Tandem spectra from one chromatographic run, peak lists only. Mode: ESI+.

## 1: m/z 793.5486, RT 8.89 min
n;m/z (Th);INTENSITY
1;135.0039;71
2;146.9788;157
3;158.9489;63
4;184.0741;854
5;185.0766;166
6;216.9381;66
7;226.9508;157
8;280.2627;51
9;320.8498;50
10;347.2470;55
11;351.2523;52
12;385.3068;69
13;521.2680;71
14;542.3881;78
15;542.4860;587
16;543.4859;302
17;544.4977;103
18;656.4026;57
19;666.3888;125
20;666.4835;1000
21;667.4927;433
22;668.4770;107
23;725.3926;54
24;725.5526;686
25;726.5137;95
26;726.5546;293
27;727.5696;106
28;791.5855;85

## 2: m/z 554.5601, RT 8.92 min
n;m/z (Th);INTENSITY
1;158.9610;49
2;200.9516;23
3;216.9212;60
4;217.0738;17
5;226.9407;17
6;230.1093;17
7;252.2560;21
8;283.2757;18
9;284.2911;30
10;313.1769;47
11;419.1990;21
12;475.4760;18
13;483.3526;28
14;485.3266;20
15;485.3553;25
16;551.4266;18
17;551.6370;27
18;552.5004;44
19;552.5536;61
20;554.5620;1000

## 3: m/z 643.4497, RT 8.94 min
n;m/z (Th);INTENSITY
1;107.0828;52
2;133.0241;46
3;134.9972;38
4;184.0852;41
5;200.9554;101
6;217.0862;37
7;219.1020;56
8;247.1544;39
9;248.0949;38
10;249.1123;39
11;261.1290;43
12;263.1104;55
13;265.1013;40
14;265.1458;39
15;357.1946;53
16;369.1498;39
17;369.2035;231
18;387.1582;115
19;387.2111;486
20;388.2121;71
21;389.2163;67
22;445.3260;45
23;503.3495;39
24;625.4402;175
25;626.4439;56
26;640.6181;39
27;641.4275;92
28;643.4579;1000

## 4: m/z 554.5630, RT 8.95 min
n;m/z (Th);INTENSITY
1;216.9254;16
2;226.9522;39
3;313.1704;26
4;343.1898;14
5;552.3502;12
6;552.4151;11
7;552.5577;44
8;554.5629;1000

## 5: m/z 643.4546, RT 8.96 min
n;m/z (Th);INTENSITY
1;123.1161;50
2;150.1020;51
3;162.1062;73
4;177.0863;46
5;179.0977;55
6;184.9031;43
7;187.0773;60
8;200.9534;106
9;204.1073;50
10;221.0499;42
11;244.9790;58
12;270.9819;45
13;279.2192;54
14;280.2311;57
15;359.2365;44
16;369.1945;151
17;373.2175;62
18;387.2091;444
19;388.2074;73
20;389.2326;76
21;445.3348;42
22;499.3365;55
23;503.3376;91
24;625.4438;266
25;626.4470;79
26;641.4514;111
27;641.5098;80
28;643.4565;1000

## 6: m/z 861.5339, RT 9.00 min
n;m/z (Th);INTENSITY
1;146.9828;159
2;200.9523;175
3;207.0884;60
4;216.9267;113
5;226.9498;231
6;244.9644;140
7;251.1228;74
8;355.2720;69
9;382.8460;88
10;383.0056;61
11;469.3635;67
12;472.8781;64
13;520.5129;61
14;542.4860;772
15;543.4958;169
16;544.5021;173
17;666.2706;81
18;666.3703;175
19;666.4883;1000
20;667.3477;74
21;667.4890;474
22;668.4785;78
23;694.8085;86
24;725.3096;75
25;725.5581;812
26;726.5595;599
27;727.5646;103
28;823.0487;64

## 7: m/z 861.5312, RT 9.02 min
n;m/z (Th);INTENSITY
1;146.9843;101
2;158.9671;75
3;200.9511;123
4;216.9236;213
5;226.9347;131
6;226.9570;318
7;244.9816;65
8;336.9310;79
9;352.8378;66
10;352.8795;60
11;352.9025;63
12;384.8601;63
13;388.8575;66
14;437.1922;77
15;456.8492;67
16;542.4892;621
17;543.4054;69
18;543.4942;201
19;666.4805;1000
20;667.4127;83
21;667.4736;283
22;668.4653;194
23;725.4397;112
24;725.4927;220
25;725.5525;880
26;726.5599;250
27;727.5827;73
28;801.5559;67

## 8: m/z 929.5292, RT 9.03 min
n;m/z (Th);INTENSITY
1;135.0027;91
2;200.9464;70
3;216.9205;162
4;226.9468;192
5;270.9801;84
6;293.1953;61
7;294.9290;66
8;303.1498;66
9;315.0111;69
10;320.8651;111
11;352.8976;72
12;420.8928;107
13;498.8617;67
14;520.8127;76
15;542.4930;350
16;543.4745;117
17;666.3100;99
18;666.3799;94
19;666.4807;575
20;667.4890;258
21;668.4942;89
22;671.4709;68
23;725.5557;1000
24;726.4458;70
25;726.5630;286
26;727.5240;69
27;727.5632;74
28;791.5344;62

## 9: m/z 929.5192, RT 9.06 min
n;m/z (Th);INTENSITY
1;158.9639;178
2;200.9536;119
3;226.9514;351
4;270.9871;107
5;320.8679;60
6;362.9296;86
7;420.8727;62
8;452.8466;83
9;456.8498;67
10;522.8477;64
11;530.8845;65
12;542.4911;309
13;543.4512;94
14;543.4831;103
15;544.2017;81
16;588.8248;71
17;608.8676;61
18;666.4818;649
19;667.4983;309
20;668.5074;85
21;725.4360;75
22;725.5607;1000
23;726.4594;61
24;726.5516;430
25;727.5298;65
26;727.5812;78
27;864.6727;61
28;927.5981;64

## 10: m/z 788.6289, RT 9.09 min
n;m/z (Th);INTENSITY
1;184.0729;1000
2;185.0762;102
3;200.9509;79
4;226.9546;79
5;270.9818;41
6;405.3132;205
7;406.2986;71
8;423.3155;41
9;542.4805;52
10;666.4830;90
11;725.5531;41

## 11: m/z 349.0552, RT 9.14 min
n;m/z (Th);INTENSITY
1;136.1044;52
2;137.0880;68
3;137.1090;75
4;147.0186;56
5;149.0888;57
6;184.0758;139
7;193.0857;55
8;264.2651;133
9;347.2735;60
10;347.3382;1000
11;347.3892;60

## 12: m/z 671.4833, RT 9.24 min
n;m/z (Th);INTENSITY
1;159.0834;104
2;219.1031;80
3;219.1326;85
4;221.1122;175
5;263.1287;136
6;275.1194;118
7;355.1759;110
8;357.2133;85
9;373.1983;85
10;374.2077;149
11;387.2141;235
12;388.2126;115
13;389.2184;94
14;389.2351;127
15;397.2249;157
16;415.2471;429
17;416.2406;151
18;417.2509;128
19;531.3641;158
20;653.4168;112
21;653.4645;149
22;654.3665;81
23;668.5078;86
24;669.4329;228
25;669.4714;177
26;669.5104;217
27;669.5455;136
28;671.4772;1000

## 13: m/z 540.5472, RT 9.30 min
n;m/z (Th);INTENSITY
1;134.0009;18
2;135.0007;30
3;151.0428;18
4;168.0606;19
5;169.0529;36
6;180.1168;18
7;216.9146;25
8;239.0814;18
9;256.2608;86
10;257.2722;31
11;264.2721;19
12;265.2593;18
13;270.9919;21
14;283.2347;24
15;299.0594;29
16;303.0565;23
17;311.2845;49
18;537.4448;19
19;538.4222;20
20;538.5366;78
21;540.5503;1000

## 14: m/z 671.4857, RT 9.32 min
n;m/z (Th);INTENSITY
1;133.0295;51
2;151.1135;54
3;219.0942;40
4;219.1351;38
5;221.1121;125
6;263.1220;83
7;275.1249;67
8;307.2566;39
9;355.1833;71
10;357.1965;40
11;369.1997;121
12;373.1952;70
13;387.2093;404
14;388.2166;97
15;389.2296;103
16;397.2324;71
17;415.2457;162
18;416.2478;87
19;417.2505;82
20;471.3629;38
21;473.3542;87
22;558.3917;39
23;653.4171;59
24;653.4798;112
25;654.4270;43
26;654.4816;67
27;669.4797;199
28;671.4836;1000

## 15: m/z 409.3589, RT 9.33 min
n;m/z (Th);INTENSITY
1;123.0885;45
2;135.0046;82
3;135.0741;48
4;135.0979;36
5;149.1051;32
6;199.1213;189
7;200.1255;51
8;212.1423;31
9;318.2985;114
10;409.3533;1000

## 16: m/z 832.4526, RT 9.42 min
n;m/z (Th);INTENSITY
1;158.9641;435
2;226.9493;1000
3;227.9569;54
4;294.9159;43
5;294.9378;60
6;560.4470;50
7;560.5010;224
8;561.5093;55
9;830.6550;46

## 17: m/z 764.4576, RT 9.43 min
n;m/z (Th);INTENSITY
1;158.9642;1000
2;200.9543;62
3;216.9203;55
4;226.9028;40
5;226.9513;756
6;244.9728;41
7;264.2731;50
8;270.9470;46
9;560.3688;42
10;560.4994;271
11;561.4936;204
12;562.4916;55
13;761.5225;47
14;761.5811;100
15;762.6016;63
16;762.6465;53

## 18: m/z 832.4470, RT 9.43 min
n;m/z (Th);INTENSITY
1;158.9623;407
2;226.9495;1000
3;294.9421;56
4;560.4983;157
5;561.5043;83

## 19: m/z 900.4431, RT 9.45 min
n;m/z (Th);INTENSITY
1;158.9615;301
2;226.9490;1000
3;294.9349;75
4;560.4945;194
5;561.4492;42
6;561.5081;65

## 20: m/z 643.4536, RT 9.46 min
n;m/z (Th);INTENSITY
1;109.0243;42
2;123.1161;43
3;203.0878;46
4;207.1693;81
5;208.0908;41
6;246.1243;74
7;263.1232;1000
8;264.1232;155
9;264.2570;57
10;279.2328;53
11;339.2009;61
12;339.2265;124
13;369.2061;140
14;387.0419;49
15;387.1257;44
16;387.2126;750
17;388.2119;172
18;389.2369;45
19;559.4766;44
20;575.4846;45
21;611.4492;47
22;613.4523;41
23;625.4480;92
24;626.4328;59
25;640.4567;52
26;640.4958;70
27;641.4398;90
28;641.5164;152

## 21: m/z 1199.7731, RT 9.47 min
n;m/z (Th);INTENSITY
1;226.9467;16
2;362.9240;17
3;371.0967;17
4;454.8611;15
5;460.8688;16
6;460.9482;15
7;474.9438;18
8;725.5641;47
9;726.5575;25
10;899.4440;20
11;1197.6665;15
12;1197.7723;30
13;1199.7722;1000

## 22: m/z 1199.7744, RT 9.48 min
n;m/z (Th);INTENSITY
1;226.9505;42
2;362.9209;25
3;430.9195;27
4;498.9277;22
5;561.5038;17
6;666.4792;21
7;667.4758;17
8;676.3250;24
9;719.5462;19
10;725.5186;30
11;730.3029;18
12;731.3091;21
13;1197.3159;18
14;1197.6931;22
15;1197.7616;25
16;1199.7709;1000

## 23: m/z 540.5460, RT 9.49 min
n;m/z (Th);INTENSITY
1;200.9508;127
2;252.2679;147
3;256.2650;114
4;264.2663;1000
5;265.2726;272
6;282.2453;50
7;282.2779;146
8;311.2904;68
9;538.5237;48
10;540.5439;947

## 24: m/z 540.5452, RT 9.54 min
n;m/z (Th);INTENSITY
1;135.0008;92
2;200.9542;503
3;252.2704;129
4;256.2620;176
5;264.2674;1000
6;265.2698;248
7;266.2714;59
8;270.9735;93
9;282.2817;234
10;284.2522;55
11;284.2938;128
12;311.2806;80
13;522.5260;168
14;523.5132;50
15;538.5336;122
16;540.5469;991

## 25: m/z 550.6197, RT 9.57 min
n;m/z (Th);INTENSITY
1;135.0039;56
2;158.9658;51
3;179.1401;38
4;191.0329;46
5;216.9061;46
6;218.9321;53
7;226.9567;50
8;250.1535;37
9;264.2647;96
10;265.2662;46
11;268.3056;58
12;282.2640;42
13;296.3072;38
14;298.3445;62
15;299.3457;52
16;331.1290;38
17;491.5374;38
18;547.2910;48
19;547.4598;53
20;547.5682;68
21;548.3216;37
22;548.4761;56
23;550.6268;1000

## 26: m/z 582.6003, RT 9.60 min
n;m/z (Th);INTENSITY
1;134.0182;51
2;135.0066;135
3;142.9391;45
4;158.9697;89
5;164.9185;53
6;175.0348;89
7;184.8875;59
8;200.9550;122
9;216.9313;87
10;226.9512;111
11;243.9420;59
12;244.9371;53
13;244.9716;92
14;282.2670;47
15;325.1995;59
16;513.2984;53
17;564.5532;45
18;580.4382;52
19;580.5078;74
20;580.5493;78
21;580.6009;60
22;582.5981;1000

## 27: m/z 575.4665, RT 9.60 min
n;m/z (Th);INTENSITY
1;134.9998;333
2;162.0484;177
3;200.9503;654
4;202.0061;134
5;216.9096;173
6;244.8529;144
7;244.9722;134
8;260.9467;140
9;306.2095;132
10;315.1668;140
11;380.4377;150
12;405.2362;136
13;572.5286;193
14;573.4050;171
15;573.4864;1000

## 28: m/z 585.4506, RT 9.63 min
n;m/z (Th);INTENSITY
1;121.1005;41
2;135.0038;100
3;135.1547;31
4;158.9692;78
5;176.9899;71
6;200.9559;125
7;226.9451;89
8;243.8450;45
9;243.9779;37
10;244.9800;71
11;256.9104;30
12;270.1806;33
13;331.1980;50
14;331.2310;55
15;333.1765;47
16;383.2093;30
17;387.0030;32
18;511.3739;40
19;519.4361;36
20;529.3839;72
21;576.9456;31
22;582.5416;193
23;582.5966;599
24;583.4361;49
25;583.4787;77
26;583.5958;363
27;585.4471;1000

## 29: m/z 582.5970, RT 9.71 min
n;m/z (Th);INTENSITY
1;132.9910;34
2;135.0055;65
3;158.9629;57
4;159.1201;33
5;164.9233;54
6;176.0678;116
7;184.0387;33
8;200.9514;43
9;218.9149;32
10;226.9525;94
11;243.2102;33
12;243.9947;43
13;244.9747;115
14;479.3866;32
15;579.5048;31
16;580.4503;54
17;580.5538;52
18;582.5950;1000

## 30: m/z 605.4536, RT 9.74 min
n;m/z (Th);INTENSITY
1;193.1197;1000
2;194.1225;116
3;195.1295;59
4;200.9522;271
5;237.1089;311
6;327.2331;52
7;602.5109;43
8;603.4118;54
9;603.4977;65
10;605.4609;142

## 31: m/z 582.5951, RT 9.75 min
n;m/z (Th);INTENSITY
1;107.9617;34
2;142.9389;62
3;149.0266;42
4;158.9686;33
5;174.9534;44
6;175.0318;66
7;176.0666;56
8;177.0689;33
9;184.8907;39
10;200.9591;34
11;209.0069;46
12;226.9503;160
13;244.9833;32
14;252.8687;33
15;483.4505;39
16;566.5685;39
17;580.4978;48
18;580.5442;67
19;580.5794;80
20;582.5968;1000

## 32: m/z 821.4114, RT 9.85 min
n;m/z (Th);INTENSITY
1;216.9308;43
2;226.9531;109
3;685.2675;40
4;685.4325;1000
5;686.3683;87
6;686.4360;501
7;687.3333;41
8;687.4273;101

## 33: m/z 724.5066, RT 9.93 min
n;m/z (Th);INTENSITY
1;542.4919;59
2;588.5276;148
3;589.5378;53
4;666.4844;46
5;685.4365;1000
6;686.4388;370

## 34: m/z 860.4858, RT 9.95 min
n;m/z (Th);INTENSITY
1;140.0684;45
2;158.9653;262
3;198.1286;112
4;199.1230;54
5;200.9431;57
6;216.9198;45
7;226.9509;1000
8;227.9531;71
9;270.9681;56
10;294.9479;67
11;328.9305;54
12;352.8947;110
13;473.9055;47
14;542.4885;100
15;588.4655;48
16;588.5344;107
17;589.5336;54
18;666.4062;44
19;666.4836;121
20;667.4861;60
21;725.5373;107
22;726.5662;51
23;791.6162;45

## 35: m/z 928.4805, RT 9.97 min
n;m/z (Th);INTENSITY
1;158.9670;375
2;158.9946;75
3;200.9454;66
4;216.9275;90
5;218.9189;50
6;225.1165;48
7;226.9517;1000
8;227.9501;72
9;270.9832;164
10;294.9381;96
11;362.9283;116
12;406.9406;58
13;420.8775;58
14;432.9269;48
15;542.4802;99
16;543.4715;65
17;588.5350;150
18;589.5275;123
19;666.3605;51
20;666.4769;127
21;667.4811;48
22;668.5009;50
23;686.4344;54
24;721.5408;68
25;725.5572;163
26;726.5053;56
27;726.5711;86

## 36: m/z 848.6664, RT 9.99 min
n;m/z (Th);INTENSITY
1;111.1132;31
2;134.9961;59
3;158.9590;45
4;200.9541;84
5;216.9249;115
6;226.9497;218
7;234.9115;32
8;244.9609;34
9;260.9503;45
10;270.9854;55
11;294.9457;45
12;336.9417;56
13;380.9572;29
14;404.3141;27
15;437.1940;38
16;484.3372;42
17;542.4946;28
18;643.9005;28
19;685.4382;32
20;831.6411;32
21;848.6627;1000

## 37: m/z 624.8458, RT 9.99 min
n;m/z (Th);INTENSITY
1;158.9606;154
2;200.9529;55
3;204.9766;41
4;211.0904;41
5;216.9254;119
6;218.9147;49
7;226.9492;194
8;264.2706;84
9;311.2843;75
10;340.3587;87
11;415.9772;43
12;475.9899;62
13;477.9992;58
14;540.0061;172
15;558.0057;61
16;621.8889;49
17;622.0286;1000
18;623.0323;279

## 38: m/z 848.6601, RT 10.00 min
n;m/z (Th);INTENSITY
1;121.1023;21
2;135.0049;37
3;146.9810;20
4;157.1038;18
5;158.9637;34
6;184.0607;18
7;200.9572;39
8;202.9952;26
9;216.1013;18
10;216.9248;69
11;218.9207;32
12;226.9523;142
13;244.9753;34
14;247.0158;24
15;270.9850;19
16;336.9304;40
17;362.9192;32
18;380.9527;26
19;438.9148;18
20;509.1974;18
21;557.8858;19
22;588.5264;34
23;645.4977;23
24;645.5503;19
25;666.4830;19
26;721.4841;20
27;816.6207;18
28;848.6616;1000

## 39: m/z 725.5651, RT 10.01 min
n;m/z (Th);INTENSITY
1;146.9829;44
2;542.4905;156
3;543.4933;43
4;588.5321;114
5;589.5225;53
6;666.4777;57
7;685.2742;48
8;685.4335;1000
9;686.4351;396
10;687.4388;80

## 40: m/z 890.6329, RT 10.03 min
n;m/z (Th);INTENSITY
1;158.9619;42
2;226.9455;97
3;336.9305;44
4;822.4639;54
5;822.6427;1000
6;823.6525;500
7;824.5508;47
8;824.6388;168

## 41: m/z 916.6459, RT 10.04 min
n;m/z (Th);INTENSITY
1;135.0011;51
2;135.0176;54
3;158.9623;92
4;200.9524;80
5;216.9217;98
6;226.9478;205
7;260.9627;45
8;309.2788;45
9;336.9238;52
10;352.8911;49
11;542.4831;49
12;666.5058;77
13;667.4954;51
14;847.5433;48
15;848.2522;62
16;848.6583;1000
17;849.5402;93
18;849.6562;606
19;849.7536;52
20;850.6661;410
21;851.6812;106
22;916.6493;45

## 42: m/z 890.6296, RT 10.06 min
n;m/z (Th);INTENSITY
1;226.9510;90
2;822.4724;53
3;822.6376;1000
4;823.5030;60
5;823.6449;641
6;824.6486;258

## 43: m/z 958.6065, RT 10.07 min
n;m/z (Th);INTENSITY
1;200.9498;56
2;226.9521;111
3;822.6401;1000
4;823.5037;70
5;823.6371;427
6;824.6541;193

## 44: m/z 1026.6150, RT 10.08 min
n;m/z (Th);INTENSITY
1;158.9659;57
2;226.9512;224
3;294.9218;42
4;362.9282;65
5;422.9863;52
6;430.8907;52
7;430.9147;62
8;514.8879;40
9;588.5392;58
10;822.4908;74
11;822.6429;1000
12;823.5239;104
13;823.6508;595
14;824.6351;92
15;844.4886;55
16;844.6165;166
17;845.6302;111
18;846.6542;46

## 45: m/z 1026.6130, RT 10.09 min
n;m/z (Th);INTENSITY
1;158.9681;80
2;216.9264;56
3;226.9465;154
4;276.9415;56
5;362.9169;53
6;393.2237;40
7;474.9353;53
8;507.1069;46
9;666.4866;47
10;822.4408;60
11;822.5278;152
12;822.6432;1000
13;823.6371;419
14;824.5073;57
15;824.6380;132
16;824.6854;99
17;825.6730;47
18;844.6250;259
19;845.5903;100
20;846.6528;70

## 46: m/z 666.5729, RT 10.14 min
n;m/z (Th);INTENSITY
1;122.9812;25
2;132.9888;37
3;134.9796;23
4;135.0039;32
5;158.9668;42
6;197.0766;27
7;200.9618;39
8;226.9508;308
9;260.9455;26
10;270.9772;59
11;294.9376;40
12;311.2853;35
13;324.9047;26
14;337.9413;26
15;341.1671;23
16;362.9304;34
17;392.8906;29
18;394.8909;31
19;430.9229;28
20;627.6176;24
21;663.5172;32
22;664.4717;24
23;664.5303;27
24;666.5757;1000

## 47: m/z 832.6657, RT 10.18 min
n;m/z (Th);INTENSITY
1;148.9388;60
2;158.9710;117
3;184.0711;67
4;200.9561;114
5;216.9179;195
6;218.9162;78
7;226.9365;168
8;226.9527;218
9;244.9807;132
10;270.9772;89
11;292.9125;58
12;294.9388;94
13;323.2118;54
14;336.9239;84
15;352.8983;56
16;354.9490;56
17;407.9499;63
18;430.9146;61
19;490.8778;55
20;517.0057;59
21;526.2103;54
22;526.2466;214
23;527.2369;76
24;631.3266;59
25;652.5770;64
26;830.4938;177
27;832.6610;1000

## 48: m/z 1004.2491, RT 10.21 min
n;m/z (Th);INTENSITY
1;158.9648;275
2;167.0612;115
3;218.9137;105
4;226.9504;458
5;270.9752;88
6;271.0126;67
7;299.0589;105
8;315.0100;69
9;354.8044;69
10;355.0740;73
11;356.0936;88
12;357.0706;125
13;359.0245;99
14;360.0228;112
15;362.9257;278
16;420.8984;74
17;429.1103;65
18;430.0836;74
19;430.9025;169
20;432.0864;79
21;438.1685;69
22;460.8866;69
23;461.8760;82
24;473.8759;74
25;559.4244;75
26;665.4572;71
27;806.6490;120
28;1004.2506;1000

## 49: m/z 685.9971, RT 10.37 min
n;m/z (Th);INTENSITY
1;135.0055;662
2;158.9509;237
3;167.0621;266
4;176.0659;245
5;181.0853;216
6;200.9554;450
7;225.0430;207
8;226.9484;1000
9;239.0922;343
10;247.0896;281
11;313.1284;207
12;341.9731;254
13;345.0069;228
14;348.2403;228
15;355.0583;423
16;356.0685;284
17;359.0254;533
18;360.0206;287
19;361.0284;426
20;362.0407;213
21;418.9990;210
22;429.0822;503
23;431.0804;245
24;551.4263;402
25;617.4978;213
26;683.4333;358
27;683.5558;550
28;683.5984;402

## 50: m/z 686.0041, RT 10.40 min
n;m/z (Th);INTENSITY
1;135.0007;173
2;158.9663;219
3;177.0790;191
4;200.9346;171
5;200.9555;274
6;223.0660;193
7;226.9513;983
8;236.9234;193
9;239.0853;311
10;243.9368;188
11;244.9900;256
12;311.0043;201
13;323.2756;193
14;347.2797;171
15;349.0540;176
16;350.1942;173
17;355.0493;181
18;355.0745;221
19;357.0618;173
20;359.0240;457
21;381.2685;193
22;418.9905;173
23;429.0898;329
24;617.4775;251
25;627.4813;209
26;683.5314;231
27;683.5759;269
28;686.0043;1000

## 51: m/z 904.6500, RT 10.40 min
n;m/z (Th);INTENSITY
1;158.9635;102
2;216.9236;41
3;226.9512;838
4;270.9777;62
5;294.9351;96
6;362.9255;334
7;430.9130;186
8;498.8907;74
9;836.5576;146
10;836.6543;1000
11;837.4100;42
12;837.4713;46
13;837.6608;572
14;838.6579;236
15;839.6740;79

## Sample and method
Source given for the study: animalia
Acquired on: maXis
Preparation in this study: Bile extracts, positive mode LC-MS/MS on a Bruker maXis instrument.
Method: positive mode LC-MS/MS, maXis
Material: bile
Dataset: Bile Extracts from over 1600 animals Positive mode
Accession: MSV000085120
